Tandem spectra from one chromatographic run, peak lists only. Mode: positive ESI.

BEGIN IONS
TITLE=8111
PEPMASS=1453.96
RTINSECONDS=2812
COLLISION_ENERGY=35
702.5472 6
835.6277 13
844.0258 21
1063.7700 11
1098.9216 27
1313.4719 64
1360.6587 14
1370.6372 100
1389.5742 29
1428.5581 48
1436.6500 10
END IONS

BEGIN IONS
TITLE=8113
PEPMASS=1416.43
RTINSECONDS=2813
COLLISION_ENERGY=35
694.9814 7
809.2916 8
833.8964 22
1155.2643 18
1177.5403 48
1197.8542 21
1254.7819 19
1299.2570 100
1372.0669 29
1380.6519 20
1386.4381 54
1388.9526 23
END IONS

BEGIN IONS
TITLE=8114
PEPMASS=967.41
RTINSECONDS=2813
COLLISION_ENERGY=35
342.2424 45
578.3469 9
579.3032 10
597.8127 7
608.4305 17
708.2438 17
725.7548 19
793.7786 19
839.9510 92
862.4076 7
875.4777 24
883.7672 23
891.8484 100
934.0483 23
950.7346 9
END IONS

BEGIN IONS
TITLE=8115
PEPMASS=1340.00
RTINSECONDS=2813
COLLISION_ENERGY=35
362.8035 32
829.0758 31
901.5430 29
1040.6780 22
1114.4526 100
1143.0586 87
1216.5291 21
1261.3190 34
1295.7252 26
1325.4727 45
END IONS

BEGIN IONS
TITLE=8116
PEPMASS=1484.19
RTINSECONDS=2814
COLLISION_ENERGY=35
754.6216 24
801.5819 20
866.8318 37
1318.9080 100
END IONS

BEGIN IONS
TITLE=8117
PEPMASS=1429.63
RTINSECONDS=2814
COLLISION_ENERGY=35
980.8860 70
1131.2614 42
1132.4048 62
1254.5298 100
1319.6298 18
1321.7773 47
1384.2902 70
1386.7111 69
1397.7325 20
END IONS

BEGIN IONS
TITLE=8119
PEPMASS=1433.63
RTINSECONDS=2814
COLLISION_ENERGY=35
471.1481 19
511.7044 100
749.4307 68
815.9050 34
829.0516 54
949.4589 45
1141.3079 65
1170.4532 85
1208.3999 16
1302.9713 42
1326.9995 45
1406.1838 35
END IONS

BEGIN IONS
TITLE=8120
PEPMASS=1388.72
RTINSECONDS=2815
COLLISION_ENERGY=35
547.4664 69
694.6302 75
929.8282 26
1119.6296 75
1123.5688 78
1136.4521 92
1212.6570 72
1305.5718 100
1354.8484 73
END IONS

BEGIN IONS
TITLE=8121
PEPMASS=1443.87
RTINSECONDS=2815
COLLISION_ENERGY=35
583.1641 58
674.9636 15
956.7097 100
1045.1965 15
1415.7167 21
END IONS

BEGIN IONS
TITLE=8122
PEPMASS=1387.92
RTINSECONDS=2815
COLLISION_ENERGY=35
585.1924 49
816.1312 11
817.4498 35
1271.5687 100
1287.8185 25
1309.6669 17
1370.8286 38
END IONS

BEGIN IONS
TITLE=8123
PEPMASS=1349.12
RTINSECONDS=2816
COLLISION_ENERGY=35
525.9871 19
868.4755 21
962.1630 6
969.0236 100
995.4303 18
1038.7606 10
1274.0778 20
END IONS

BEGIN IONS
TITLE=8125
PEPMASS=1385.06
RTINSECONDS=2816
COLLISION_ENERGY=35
661.5651 20
764.0963 100
888.9460 19
967.4838 66
981.2206 57
1012.0928 19
1056.2251 28
1126.3464 49
1159.2766 34
1269.3983 16
1299.9070 29
1317.3048 89
END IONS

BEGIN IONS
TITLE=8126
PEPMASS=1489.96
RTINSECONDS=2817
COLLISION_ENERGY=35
716.1392 27
1127.6719 41
1246.7819 36
1375.6774 21
1376.3160 15
1442.1769 100
1462.4462 67
1471.9281 43
END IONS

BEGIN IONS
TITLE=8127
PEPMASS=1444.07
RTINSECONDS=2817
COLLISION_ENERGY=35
679.2158 70
833.2068 53
1202.5728 100
1409.8328 54
END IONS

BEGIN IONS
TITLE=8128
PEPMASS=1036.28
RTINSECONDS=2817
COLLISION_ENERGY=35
410.1476 51
428.3891 12
697.7748 12
792.7853 73
872.5999 46
919.4056 100
993.8118 13
1000.8442 16
1002.8644 20
1007.4167 67
1009.4636 81
END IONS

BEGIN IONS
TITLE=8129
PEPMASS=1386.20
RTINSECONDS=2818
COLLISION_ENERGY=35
738.0013 23
787.6593 29
882.2411 10
1047.5258 46
1136.6825 11
1205.4766 100
1237.5585 64
END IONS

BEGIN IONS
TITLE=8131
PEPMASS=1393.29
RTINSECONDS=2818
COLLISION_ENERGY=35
475.9268 10
715.3328 21
829.6021 33
888.5037 22
1024.7139 17
1190.9841 16
1250.9049 44
1256.8116 100
1304.3896 26
1330.7490 28
1371.5477 16
1374.3752 16
1376.5010 48
END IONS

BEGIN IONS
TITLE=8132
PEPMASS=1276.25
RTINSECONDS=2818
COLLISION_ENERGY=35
486.3922 26
513.5719 48
565.1520 23
619.2810 70
649.7747 24
712.8259 36
757.9015 31
786.3679 75
809.3091 14
823.1963 14
924.4921 46
1036.3538 30
1117.3496 16
1135.7810 32
1140.7140 97
1143.7722 10
1188.7191 17
1231.5802 88
1257.9060 100
1258.8793 29
END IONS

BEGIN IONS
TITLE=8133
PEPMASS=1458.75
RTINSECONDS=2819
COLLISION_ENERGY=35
927.7664 59
1322.7826 100
1450.0388 47
END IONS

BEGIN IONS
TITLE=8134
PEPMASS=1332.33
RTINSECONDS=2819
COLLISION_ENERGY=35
518.3709 45
560.4938 53
585.5022 100
834.6284 75
977.9323 38
1086.5883 71
1091.4404 94
1113.7584 64
1232.6333 64
1287.4453 43
1313.9580 36
1314.9587 26
END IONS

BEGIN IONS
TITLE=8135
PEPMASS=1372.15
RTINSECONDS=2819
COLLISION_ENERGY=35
599.6188 55
778.5999 28
903.6449 61
934.7046 59
948.3196 32
1227.0768 35
1303.6887 76
1307.6990 61
1353.8297 100
END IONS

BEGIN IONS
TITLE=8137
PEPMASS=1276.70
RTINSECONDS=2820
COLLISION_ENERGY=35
445.4335 39
556.3839 16
568.6368 13
606.0126 11
633.9076 73
740.5870 15
845.8682 16
865.8658 57
888.2284 18
890.3755 22
918.6389 27
947.5586 20
952.7444 15
1026.1743 30
1029.3328 21
1157.4482 35
1158.2111 38
1181.6619 27
1211.6311 100
1218.1830 45
1245.2030 28
1257.1221 36
END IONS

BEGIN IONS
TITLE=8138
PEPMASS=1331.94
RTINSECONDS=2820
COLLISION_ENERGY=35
453.1422 76
674.0209 42
724.4950 70
752.0376 55
1079.7570 60
1185.0637 64
1258.5448 60
1303.4706 100
1309.0167 60
1314.8507 30
END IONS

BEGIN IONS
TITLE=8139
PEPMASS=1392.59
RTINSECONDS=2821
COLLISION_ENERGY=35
768.4966 58
933.6797 83
1187.1412 20
1230.9421 20
1246.1421 34
1346.7791 92
1364.5116 57
1374.0601 100
1385.7777 34
END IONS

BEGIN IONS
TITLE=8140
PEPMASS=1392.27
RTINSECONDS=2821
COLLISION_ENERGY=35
452.4013 58
973.2935 66
1166.4283 89
1235.8237 31
1263.6965 90
1357.9746 84
1373.6843 25
1374.7484 100
END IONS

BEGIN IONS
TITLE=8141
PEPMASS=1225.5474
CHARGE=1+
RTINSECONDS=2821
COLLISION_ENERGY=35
633.3198 20
651.1376 23
689.2717 47
699.5779 100
707.2747 24
768.5000 88
781.7485 98
786.5784 23
820.8927 41
828.2625 28
851.7788 26
854.5667 25
938.6072 21
943.6903 30
994.4485 54
1018.1709 60
1066.3391 19
1140.2795 26
1152.6061 25
1158.2393 27
1167.8605 25
1210.8611 49
END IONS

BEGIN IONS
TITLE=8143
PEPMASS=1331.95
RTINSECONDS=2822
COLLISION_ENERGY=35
387.1989 100
411.2519 47
505.9828 26
897.4316 61
925.9323 15
1092.7017 32
1096.3552 17
1183.5884 57
1203.9390 33
1232.7307 20
1260.3408 20
1283.7556 29
1295.4475 28
1301.6562 65
END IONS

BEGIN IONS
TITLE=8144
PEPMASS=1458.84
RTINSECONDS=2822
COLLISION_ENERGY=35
416.7039 56
731.3604 29
831.4597 11
869.4517 13
980.0160 24
1059.8883 28
1071.5004 21
1125.3979 52
1211.4114 51
1357.3828 41
1434.6256 76
1435.4974 47
1440.6278 13
1441.7782 100
END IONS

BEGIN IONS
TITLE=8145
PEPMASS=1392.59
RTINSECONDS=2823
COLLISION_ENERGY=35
664.0549 19
880.0208 100
880.8898 40
1005.6117 32
1007.7991 46
1097.2709 40
1133.4420 48
1152.5385 59
1181.8688 38
1185.3857 27
1227.8990 34
1263.2354 22
1265.4689 40
1294.2986 51
1306.5054 48
1339.8979 62
1357.7212 67
1373.8628 67
1375.5322 41
END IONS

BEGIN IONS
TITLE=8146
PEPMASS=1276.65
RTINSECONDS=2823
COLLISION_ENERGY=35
487.4171 42
671.1431 57
711.2719 57
712.4816 61
857.8590 100
879.6482 86
911.1331 48
925.3446 97
931.4177 47
990.1276 73
996.0029 56
1031.8828 65
1036.1763 43
1040.0212 61
1123.6523 66
1132.3949 53
1134.3402 63
1150.5692 42
1159.9186 56
1223.1508 98
1258.4865 88
1259.3933 49
END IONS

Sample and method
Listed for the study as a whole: food metagenome, blank sample
Instrument: LTQ-FT (Thermo Fisher Scientific)
Sample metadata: organism: food metagenome; food: Bread
Data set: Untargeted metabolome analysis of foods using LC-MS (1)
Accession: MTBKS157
